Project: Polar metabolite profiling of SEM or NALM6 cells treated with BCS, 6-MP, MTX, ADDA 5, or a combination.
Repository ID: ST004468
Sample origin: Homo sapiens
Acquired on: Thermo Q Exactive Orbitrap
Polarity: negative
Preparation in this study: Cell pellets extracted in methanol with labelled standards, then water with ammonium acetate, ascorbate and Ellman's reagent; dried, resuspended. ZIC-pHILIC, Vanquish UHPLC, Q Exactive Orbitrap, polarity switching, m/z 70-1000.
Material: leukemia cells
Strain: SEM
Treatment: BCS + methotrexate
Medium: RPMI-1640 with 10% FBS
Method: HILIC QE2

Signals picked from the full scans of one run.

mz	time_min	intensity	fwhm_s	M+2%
307.012	11.95	1.1e7	12	3
88.988	12.00	7.2e7	7	-
220.940	12.00	1.3e7	13	-
148.956	12.00	7.9e6	15	4
298.917	12.00	5.9e6	12	-
88.988	12.08	5.5e7	6	-
205.000	12.18	5.6e6	15	-
88.988	12.23	2.0e7	7	-
96.960	12.25	4.1e6	6	-
482.962	12.30	4.3e6	15	4
154.016	12.35	1.1e7	18	1
207.015	12.50	3.1e6	17	-
304.079	12.75	5.6e6	12	1
153.998	12.80	8.6e7	18	5
124.000	12.80	1.2e7	19	5
106.997	12.80	7.6e6	18	6
122.992	12.80	3.2e6	16	5
197.987	12.83	2.4e8	18	5
152.990	12.83	4.9e6	18	13
213.982	12.90	5.2e6	18	4
116.984	13.21	1.8e7	27	1
361.042	13.33	4.1e6	17	-
189.005	13.51	8.5e6	15	1
347.026	13.59	4.7e6	17	2
198.005	13.74	5.0e6	70	-
127.005	13.87	3.3e6	20	1
320.063	14.05	5.4e6	12	2
302.052	14.07	4.4e6	12	-
289.020	14.20	4.5e6	16	-
410.960	15.94	1.4e7	20	8
188.940	18.74	4.0e7	36	-
738.760	18.74	3.9e6	23	-
162.961	18.76	1.3e8	38	-
228.932	18.76	1.2e8	33	2
400.868	18.76	9.1e7	28	-
334.896	18.76	8.0e7	30	2
294.904	18.76	6.8e7	30	-
268.924	18.76	4.4e7	30	-
440.861	18.76	3.9e7	28	-
347.886	18.76	2.9e7	26	-
506.832	18.76	2.3e7	26	3
930.693	18.76	7.4e6	25	-
632.795	18.76	5.5e6	21	-
791.743	18.76	3.9e6	19	-
612.799	18.78	2.1e7	26	-
546.825	18.78	1.4e7	26	-
824.729	18.79	1.4e7	23	-
771.747	18.79	3.7e6	22	-
665.780	18.81	5.1e6	22	-
579.812	18.81	3.2e6	23	-
718.764	18.81	8.3e6	25	-
100.986	18.81	6.6e6	44	-
166.958	18.81	5.8e6	42	-
559.816	18.81	4.6e6	23	-
401.871	18.81	4.4e6	28	-
202.954	18.81	4.0e6	33	-
145.985	18.81	3.4e6	28	-
314.900	18.81	3.1e6	27	-
367.883	18.83	2.7e7	26	-
685.778	18.83	4.3e6	23	-
122.969	18.91	4.3e7	41	-
204.971	18.91	3.8e6	38	-
244.906	19.34	3.7e6	12	1
204.914	19.37	4.5e6	18	8
138.943	19.45	3.5e6	26	7
220.888	19.53	6.0e6	22	14
236.862	19.63	4.6e6	23	21
